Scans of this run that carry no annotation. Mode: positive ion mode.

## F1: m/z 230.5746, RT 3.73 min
mz <- c(105.0355, 149.0616, 215.0248, 197.0148, 179.0037, 95.0503, 184.1717, 160.9920, 150.0647, 106.0391, 127.1142, 77.0403, 163.0299, 185.1752, 181.0388, 216.0281, 117.0033, 137.0145, 100.9926, 198.0180)
intensity <- c(999, 551, 485, 383, 214, 132, 132, 125, 111, 68, 57, 55, 52, 39, 35, 31, 29, 24, 21, 20)

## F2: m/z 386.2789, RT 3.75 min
mz <- c(89.0612, 133.0874, 131.1080, 87.0825, 177.1135, 175.1333, 105.0340, 215.0258, 90.0652, 285.0670, 369.2542, 247.0880, 327.2060, 282.0899, 149.0617, 197.0134, 267.0574, 87.0449, 325.2243, 181.0537)
intensity <- c(999, 431, 255, 188, 155, 100, 77, 65, 44, 43, 42, 36, 35, 34, 34, 31, 26, 26, 23, 20)

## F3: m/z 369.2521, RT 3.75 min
mz <- c(367.2138, 89.0617, 349.2043, 133.0864, 131.1071, 87.0812, 105.0356, 215.0237, 147.0497, 350.2042, 252.1748, 224.1759, 285.0707, 149.0606, 121.0321, 99.0467, 267.0555, 351.2001, 177.1133, 197.0125, 107.0878, 246.1209, 248.0977)
intensity <- c(999, 749, 380, 261, 138, 134, 132, 105, 104, 98, 91, 74, 73, 72, 67, 64, 64, 63, 61, 61, 57, 54, 52)

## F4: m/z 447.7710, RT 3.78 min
mz <- c(133.0880, 89.0615, 177.1136, 144.0788, 124.0828, 240.1159, 277.1001, 181.0493, 131.0710, 102.0677, 247.0846, 251.0840, 233.0757, 425.2284, 161.0644, 330.1761, 163.0316, 271.1335, 262.1240, 221.1427, 218.1026, 103.0412, 301.0939, 121.0657, 90.0653, 111.0433, 284.1404, 289.1081, 445.2429, 87.0454, 425.7259)
intensity <- c(999, 670, 585, 344, 265, 197, 197, 192, 178, 165, 162, 160, 157, 156, 143, 143, 136, 128, 122, 121, 119, 114, 113, 107, 105, 99, 97, 96, 95, 89, 89)

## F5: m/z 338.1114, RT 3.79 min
mz <- c(338.1111, 130.0663, 321.2234, 336.2250, 215.0240, 176.0703, 207.1535, 132.0804, 281.0512, 271.0669, 336.1872, 299.0570, 273.0784, 197.0154, 231.1003, 225.1613, 320.1918, 105.0333, 105.0646, 322.2240, 120.0826, 247.0859, 319.1903, 151.0760, 144.0790, 253.0608, 192.1070, 293.2251, 215.1126, 149.0622, 154.1229, 167.0252, 98.9761, 135.0781, 182.0577, 317.0744)
intensity <- c(999, 886, 743, 533, 447, 412, 400, 379, 372, 355, 353, 331, 320, 308, 279, 258, 258, 249, 244, 230, 223, 220, 220, 206, 201, 196, 194, 192, 185, 182, 182, 182, 180, 180, 180, 180)

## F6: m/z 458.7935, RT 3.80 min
mz <- c(133.0878, 89.0612, 177.1139, 102.0702, 301.0969, 124.0828, 80.0568, 73.0319, 251.1626, 221.1440, 457.2429, 155.1021, 199.1828, 111.0743, 144.0767, 233.0831, 134.0906, 146.0946, 302.1057, 232.0736, 87.0474, 86.0975, 261.1075, 319.1046, 303.1102, 131.0739, 457.1637, 181.0491, 399.0822, 90.0684, 331.1841, 375.2077, 121.0659, 191.0752, 215.0233, 307.1176)
intensity <- c(999, 826, 439, 204, 185, 162, 127, 118, 108, 106, 101, 96, 88, 88, 86, 79, 75, 71, 65, 65, 60, 55, 49, 49, 47, 46, 46, 44, 43, 42, 42, 42, 41, 41, 40, 39)

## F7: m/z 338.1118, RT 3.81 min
mz <- c(338.1108, 215.1178, 130.0676, 336.1942, 105.0370, 271.0690, 120.0817, 318.2101, 281.0502, 299.0617, 335.1761, 137.0994, 253.0568, 197.0171, 151.0438, 121.1048, 137.0630, 317.0720, 255.1029, 261.0959, 221.0809)
intensity <- c(999, 547, 513, 447, 394, 331, 299, 292, 274, 267, 235, 228, 223, 217, 203, 196, 194, 187, 185, 182, 178)

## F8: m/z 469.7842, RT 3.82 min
mz <- c(133.0877, 89.0611, 177.1132, 124.0837, 144.0795, 467.2680, 447.2369, 251.0831, 221.1435, 240.1167, 277.0967, 468.2326, 262.1298, 87.0480, 218.1025, 134.0919, 102.0708, 196.0904, 467.2304, 447.7370, 261.1129, 107.0714, 131.0858, 111.0717, 146.0932, 301.0983, 321.1223, 453.2133, 188.1072, 265.1648)
intensity <- c(999, 715, 549, 206, 198, 191, 170, 166, 164, 137, 108, 104, 101, 98, 92, 89, 89, 89, 77, 77, 64, 61, 61, 59, 58, 58, 57, 57, 53, 51)

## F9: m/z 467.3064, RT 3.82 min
mz <- c(133.0879, 89.0615, 177.1134, 465.2492, 144.0790, 277.0977, 447.2381, 221.1399, 124.0827, 251.0816, 131.0846, 174.0764, 207.0548, 80.0583, 447.7416, 278.1014, 249.1203, 87.0453, 90.0653, 105.0323, 155.1001, 321.1206, 284.1389, 303.1123, 149.0965, 261.1094, 251.1275, 166.0882, 102.0688, 146.0935, 347.1459, 267.1176)
intensity <- c(999, 655, 477, 232, 130, 127, 115, 98, 89, 86, 84, 75, 71, 69, 69, 69, 66, 64, 64, 64, 62, 61, 60, 57, 55, 55, 54, 50, 45, 44, 43, 42)

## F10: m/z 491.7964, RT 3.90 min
mz <- c(89.0620, 133.0880, 177.1152, 87.0449, 241.1362, 124.0819, 102.0716, 155.1029, 475.1727, 80.0556, 489.2746, 73.0300, 277.1116, 113.0611, 149.0623, 285.0693, 303.1430, 281.1331, 181.0511, 111.0758, 107.0718, 131.0716, 331.1302)
intensity <- c(999, 924, 303, 180, 180, 155, 145, 131, 120, 114, 97, 83, 81, 80, 74, 71, 56, 56, 55, 55, 51, 51, 51)

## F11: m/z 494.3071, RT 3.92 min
mz <- c(133.0871, 89.0615, 102.0685, 124.0832, 149.0608, 80.0561, 177.1115, 491.2766, 475.1713, 241.1368, 492.2982, 105.0343, 233.0725, 475.1095, 215.0259, 248.1332, 457.1647)
intensity <- c(999, 827, 372, 261, 240, 237, 214, 211, 204, 153, 136, 115, 94, 94, 92, 90, 88)

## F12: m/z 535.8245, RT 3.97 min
mz <- c(133.0877, 89.0611, 177.1143, 144.0769, 277.0995, 124.0826, 337.1104, 131.0732, 155.1006, 102.0708, 259.0841, 134.0909, 443.2021, 265.1681, 221.1360, 534.2819, 146.0958, 487.5616, 513.2875, 188.1092, 175.0994, 80.0555, 181.0531, 325.1591, 533.2673, 73.0294, 166.0916, 323.1492, 225.0816, 251.0868, 87.0462, 195.1104, 178.1162, 183.1046)
intensity <- c(999, 986, 525, 370, 308, 301, 218, 182, 153, 126, 125, 124, 121, 109, 108, 107, 105, 105, 101, 100, 99, 90, 87, 85, 85, 84, 80, 78, 72, 72, 71, 71, 68, 68)

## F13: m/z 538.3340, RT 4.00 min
mz <- c(133.0875, 89.0609, 337.1070, 124.0838, 261.1033, 177.1128, 102.0687, 73.0301, 535.3091, 277.0987, 87.0444, 80.0571, 147.0486, 536.2922, 243.0944, 195.0498, 155.1040, 131.0708, 221.1414, 261.0696, 111.0743, 146.0962, 241.0693, 149.0600, 351.2202, 134.0941, 337.2057, 259.0917, 58.0433, 215.0195, 340.1434, 225.0797, 103.0413, 355.1194, 301.0954, 535.7957)
intensity <- c(999, 719, 327, 289, 242, 239, 226, 191, 174, 157, 147, 142, 140, 136, 93, 93, 92, 83, 83, 78, 76, 70, 64, 63, 62, 62, 60, 59, 59, 59, 59, 57, 53, 52, 51, 51)

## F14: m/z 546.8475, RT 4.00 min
mz <- c(337.1078, 133.0872, 89.0616, 177.1138, 338.1112, 233.0797, 124.0808, 221.1397, 545.2935, 501.3258, 80.0561, 131.1079, 102.0689, 155.1025, 87.0472, 339.1183, 144.0774, 166.0931, 131.0722, 175.1327, 234.0850, 335.1478)
intensity <- c(999, 447, 262, 206, 171, 153, 72, 59, 58, 50, 49, 48, 47, 45, 36, 35, 27, 26, 23, 22, 21, 21)

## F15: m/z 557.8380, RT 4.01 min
mz <- c(133.0874, 89.0611, 277.0992, 177.1140, 144.0775, 259.0875, 166.0929, 555.1984, 102.0711, 124.0816, 241.0753, 221.1386, 371.0832, 86.0995, 159.1116, 120.0822, 188.1053, 337.1168, 87.0482, 149.0578, 278.1000, 159.0948, 155.0976, 285.0727, 233.0747, 295.1103, 479.2524, 556.1992, 146.0963, 90.0648, 178.1187, 261.1000, 111.0723, 338.1094)
intensity <- c(999, 920, 541, 504, 430, 403, 205, 202, 200, 181, 155, 120, 100, 90, 88, 84, 84, 83, 79, 79, 79, 74, 72, 72, 68, 67, 66, 66, 65, 60, 57, 57, 56, 55)

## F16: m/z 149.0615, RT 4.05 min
mz <- c(105.0363, 77.0401, 95.0502, 149.0581, 106.0405, 78.0454)
intensity <- c(999, 273, 221, 121, 77, 24)

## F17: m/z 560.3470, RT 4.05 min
mz <- c(133.0871, 89.0612, 131.1081, 177.1145, 175.1344, 545.3602, 124.0825, 337.1095, 221.1408, 87.0463, 391.0967, 87.0815, 181.0511, 80.0585, 349.2018, 102.0705, 117.0932, 503.3137, 155.1006, 149.0595, 349.1650, 73.0292, 175.1024, 131.0720, 134.0925, 127.0762, 546.3705, 107.0710, 178.1176, 365.1395)
intensity <- c(999, 783, 635, 528, 330, 305, 174, 164, 94, 92, 89, 87, 78, 77, 76, 74, 70, 70, 66, 64, 63, 59, 58, 54, 51, 46, 44, 44, 43, 41)

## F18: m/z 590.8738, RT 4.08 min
mz <- c(133.0879, 177.1146, 89.0613, 337.1091, 102.0681, 545.3577, 589.3195, 131.1086, 221.1422, 144.0779, 73.0310, 131.0708, 175.1339, 87.0437, 124.0837, 155.0997, 166.0938, 485.1323, 178.1181, 387.1665, 187.1147, 285.0713, 283.1759, 349.2001, 188.1044, 80.0561, 379.1777, 282.0862, 131.9737, 365.1448, 345.1315, 589.2625, 405.1808, 277.1394, 307.1710, 181.0508)
intensity <- c(999, 508, 495, 195, 130, 130, 123, 116, 112, 94, 92, 81, 78, 76, 72, 72, 67, 62, 57, 54, 52, 50, 50, 49, 47, 46, 45, 45, 44, 42, 41, 40, 39, 38, 38, 36)

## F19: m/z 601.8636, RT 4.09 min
mz <- c(133.0874, 89.0614, 177.1156, 144.0779, 102.0687, 221.1402, 124.0825, 146.0965, 289.1416, 87.0445, 407.0650, 155.1012, 80.0574, 188.1010, 292.1552, 337.1077, 166.0916, 159.1050, 365.1407, 111.0754, 261.1156, 134.0887, 338.1193, 117.0934, 409.0573, 558.0206, 73.0310, 131.0722, 107.0705, 175.0994, 371.0900, 265.1637, 366.1411)
intensity <- c(999, 742, 419, 261, 231, 228, 203, 190, 119, 117, 112, 92, 80, 80, 75, 75, 69, 65, 65, 58, 58, 56, 52, 51, 50, 47, 46, 46, 44, 44, 43, 42, 41)

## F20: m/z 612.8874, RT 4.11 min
mz <- c(133.0878, 89.0616, 177.1134, 611.3594, 124.0821, 144.0789, 221.1419, 337.1083, 155.1021, 166.0898, 134.0911, 299.1513, 281.1570, 178.1162, 303.1258, 87.0442, 102.0676, 149.0629, 146.0967, 188.1054, 239.1501, 181.0527, 610.3312, 133.0531, 365.1436, 523.2756, 292.0961, 145.0897, 111.0730, 316.1107, 282.1569, 349.1971, 229.1214, 117.0929, 267.1609, 80.0560)
intensity <- c(999, 538, 396, 344, 174, 156, 151, 116, 114, 89, 78, 70, 69, 67, 62, 58, 54, 52, 49, 47, 44, 43, 42, 40, 40, 40, 39, 37, 37, 36, 36, 35, 33, 33, 33, 32)

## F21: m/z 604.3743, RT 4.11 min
mz <- c(133.0883, 89.0609, 177.1140, 102.0694, 337.1059, 87.0459, 155.1006, 146.0947, 124.0823, 131.1081, 80.0563, 365.1401, 221.1408, 134.0905, 291.1568, 291.1217, 366.1397, 289.1452, 293.1737, 149.0584, 175.1350, 293.1419, 131.0718, 267.0514, 261.1103, 144.0774, 73.0309, 409.0530, 179.0700, 399.0886)
intensity <- c(999, 831, 315, 277, 235, 212, 181, 162, 151, 105, 103, 102, 99, 89, 74, 71, 57, 56, 56, 53, 53, 52, 52, 52, 51, 50, 49, 48, 46, 44)

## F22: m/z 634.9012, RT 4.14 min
mz <- c(133.0877, 89.0609, 177.1149, 633.3428, 221.1376, 124.0821, 407.2077, 337.1108, 87.0467, 159.1128, 80.0562, 131.1083, 134.0895, 144.0788, 102.0709, 199.1333, 557.2257, 323.1857, 321.1264, 265.1646, 319.1531, 111.0744, 323.1467, 166.0916, 309.1878, 175.1343, 181.0534, 188.1004, 365.1362, 589.3903, 117.0932, 178.1190, 283.1801, 249.1126, 319.1182, 321.1709)
intensity <- c(999, 582, 481, 231, 138, 133, 118, 116, 112, 111, 103, 93, 83, 80, 76, 73, 70, 65, 62, 61, 59, 58, 56, 55, 53, 53, 50, 47, 47, 47, 39, 38, 38, 37, 36, 36)

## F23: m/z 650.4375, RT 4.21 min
mz <- c(337.1072, 338.1104, 133.0869, 89.0604, 131.1084, 177.1140, 650.4373, 175.1343, 633.4097, 339.1120, 87.0814)
intensity <- c(999, 164, 112, 108, 70, 56, 35, 26, 26, 25, 20)

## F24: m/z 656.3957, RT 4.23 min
mz <- c(656.3976, 338.1090, 337.1054, 339.1112, 181.0533, 340.1287, 184.0770, 365.1419, 343.1034, 149.0610, 187.1164, 399.1528)
intensity <- c(999, 543, 365, 280, 140, 68, 60, 59, 56, 49, 48, 44)

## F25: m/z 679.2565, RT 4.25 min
mz <- c(365.1385, 337.1081, 366.1412, 338.1091, 335.1876, 89.0622, 133.0878, 177.1131, 363.1862, 365.1908, 367.1468, 336.1896, 365.0713, 467.1966, 131.1057, 289.0980, 87.0818, 367.2117, 339.1135, 243.0949)
intensity <- c(999, 468, 219, 121, 80, 76, 58, 46, 36, 35, 31, 28, 27, 26, 25, 23, 23, 22, 22, 20)

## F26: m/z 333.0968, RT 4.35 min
mz <- c(149.0609, 105.0341, 150.0651, 209.1206, 333.0956, 215.0262)
intensity <- c(999, 270, 112, 27, 24, 20)

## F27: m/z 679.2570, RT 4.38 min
mz <- c(365.1391, 337.1071, 366.1420, 338.1099, 365.1956, 367.1410, 335.1849, 351.2179, 365.0743, 367.2112, 363.1799, 351.1413)
intensity <- c(999, 483, 252, 130, 47, 34, 33, 33, 30, 23, 22, 21)

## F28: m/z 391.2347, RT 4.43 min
mz <- c(245.1414, 111.0829, 83.0865, 189.1137, 157.0894, 373.2246, 227.1272, 125.0970, 231.1239, 217.1435, 203.1293, 213.1133, 389.1964, 175.0995, 171.1014, 97.1024, 215.0227, 355.2142, 149.0965, 93.0711, 149.0605, 153.0918, 79.0566, 139.0771, 158.0892, 107.0883, 233.0792, 131.0846, 123.0829, 86.0966, 105.0385, 197.0097)
intensity <- c(999, 868, 825, 735, 677, 557, 542, 515, 512, 461, 443, 395, 367, 353, 324, 303, 263, 239, 201, 198, 190, 177, 175, 162, 153, 152, 149, 141, 131, 118, 117, 115)

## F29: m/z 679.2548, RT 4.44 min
mz <- c(365.1381, 337.1074, 366.1423, 338.1082, 367.1449, 365.1982, 363.1844, 367.2145)
intensity <- c(999, 492, 202, 94, 42, 40, 39, 22)

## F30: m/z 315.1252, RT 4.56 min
mz <- c(149.0606, 105.0344, 150.0641, 209.0599, 106.0380)
intensity <- c(999, 401, 105, 82, 24)

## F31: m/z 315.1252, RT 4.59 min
mz <- c(149.0607, 105.0345, 209.0607, 150.0641, 106.0385)
intensity <- c(999, 362, 153, 92, 28)

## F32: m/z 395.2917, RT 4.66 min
mz <- c(395.2925, 377.2839, 378.2892, 105.0346, 281.2206, 393.2266, 263.2111, 169.0762, 149.0595, 263.0840, 209.1192, 245.0696, 159.1177, 107.0886, 123.0465, 197.0142, 131.0857, 215.0262)
intensity <- c(999, 210, 70, 59, 59, 55, 52, 48, 42, 31, 27, 23, 22, 21, 20, 20, 20, 19)

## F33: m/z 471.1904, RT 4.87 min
mz <- c(471.1905, 263.0806, 301.0965, 245.0703, 319.1098, 227.0598, 302.0961, 264.0844, 283.0859, 158.1553, 227.1249, 281.0912, 320.1099, 245.1407, 175.1117, 261.1097, 415.1657, 241.0755, 246.0714, 235.1338, 259.0821, 247.0743, 133.1022, 284.0888, 301.0540, 149.0585, 125.0964, 209.0479, 267.0824, 105.0365, 151.1110, 233.0767, 468.2989, 453.1691, 469.2458, 95.0888)
intensity <- c(999, 805, 712, 679, 303, 241, 112, 102, 87, 72, 68, 66, 64, 63, 57, 54, 52, 48, 46, 43, 36, 36, 34, 33, 29, 28, 27, 26, 25, 24, 23, 22, 22, 21, 20, 20)

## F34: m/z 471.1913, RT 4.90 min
mz <- c(471.1901, 263.0807, 301.0968, 245.0701, 319.1077, 227.0594, 227.1272, 302.1032, 264.0834, 235.1344, 259.0870, 245.1394, 281.0956, 125.0954, 247.0807, 261.1110, 158.1536, 301.0549, 181.1229, 97.1059, 283.0880, 121.1022, 320.1129, 468.3027, 415.1675, 131.0893, 149.0583, 149.0986, 469.2591, 453.1773, 163.1088, 215.0247, 454.2542, 139.1141)
intensity <- c(999, 974, 733, 593, 403, 272, 173, 163, 125, 94, 93, 84, 84, 72, 68, 65, 63, 62, 61, 61, 55, 54, 54, 52, 50, 49, 47, 47, 47, 46, 45, 45, 42, 42)

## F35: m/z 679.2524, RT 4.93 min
mz <- c(365.1367, 337.1045, 366.1402, 351.2165, 338.1082, 285.1007, 353.2305, 367.2035, 387.2061, 349.1942, 352.2181, 365.0794, 367.1462, 677.4034, 339.1118, 369.1984, 391.0847, 677.3779, 385.1928, 303.1103)
intensity <- c(999, 634, 248, 150, 119, 91, 76, 54, 43, 42, 40, 37, 35, 25, 25, 24, 23, 23, 21, 20)

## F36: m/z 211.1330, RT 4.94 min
mz <- c(105.0344, 149.0599, 95.0494, 91.0559, 106.0373, 81.0724, 79.0563, 77.0402, 81.0352, 150.0661)
intensity <- c(999, 484, 125, 98, 88, 86, 84, 68, 61, 52)

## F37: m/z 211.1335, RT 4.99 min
mz <- c(105.0341, 149.0607, 95.0494, 91.0534, 77.0403, 81.0709, 83.0499, 105.0687, 106.0369, 150.0638, 84.9606, 56.9701, 93.0703, 115.0077)
intensity <- c(999, 498, 133, 122, 115, 111, 111, 96, 72, 70, 67, 56, 53, 51)

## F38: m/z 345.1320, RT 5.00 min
mz <- c(105.0344, 163.0759, 179.0711, 135.0440, 345.1324, 149.0591, 211.1352, 133.1004, 97.1024, 106.0374, 293.2131, 81.0688, 291.1985, 123.0805, 95.0878, 175.1124, 147.1152, 121.1012, 155.1062, 195.0791, 193.1215, 285.1062, 164.0783, 91.0559, 109.1014, 99.0465, 97.0651, 247.0838, 145.1041, 149.0972, 211.0743)
intensity <- c(999, 766, 243, 204, 203, 196, 65, 56, 55, 51, 47, 46, 44, 42, 41, 40, 39, 38, 37, 36, 36, 34, 33, 29, 29, 28, 28, 28, 25, 25, 24)

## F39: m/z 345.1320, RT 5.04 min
mz <- c(163.0760, 105.0341, 106.0374, 149.0598, 107.0850, 164.0771, 149.0973, 179.0731, 125.0958, 81.0699, 109.0643, 135.0466, 155.1076, 215.0218, 345.1276, 109.1036, 77.0409, 121.1029, 197.0112, 123.0797, 289.1335, 131.0843, 205.1222, 119.0853, 147.0812)
intensity <- c(999, 885, 128, 89, 61, 58, 57, 54, 54, 51, 51, 47, 46, 45, 41, 41, 38, 38, 37, 36, 36, 35, 34, 33, 33)

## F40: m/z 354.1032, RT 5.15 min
mz <- c(354.1036, 215.0208, 105.0357, 121.0286, 135.0429, 267.1168, 265.1404, 247.1325, 122.0328, 135.0807, 121.0644, 165.0542, 167.0857)
intensity <- c(999, 537, 496, 485, 418, 345, 267, 241, 239, 221, 215, 197, 197)

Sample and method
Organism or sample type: Homo sapiens
Mass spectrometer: maXis
Preparation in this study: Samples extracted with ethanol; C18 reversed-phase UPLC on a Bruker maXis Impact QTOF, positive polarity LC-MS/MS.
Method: C18 RP-UPLC maXis Impact positive mode
Material: feces
Clinical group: healthy late preterm infant
Tags: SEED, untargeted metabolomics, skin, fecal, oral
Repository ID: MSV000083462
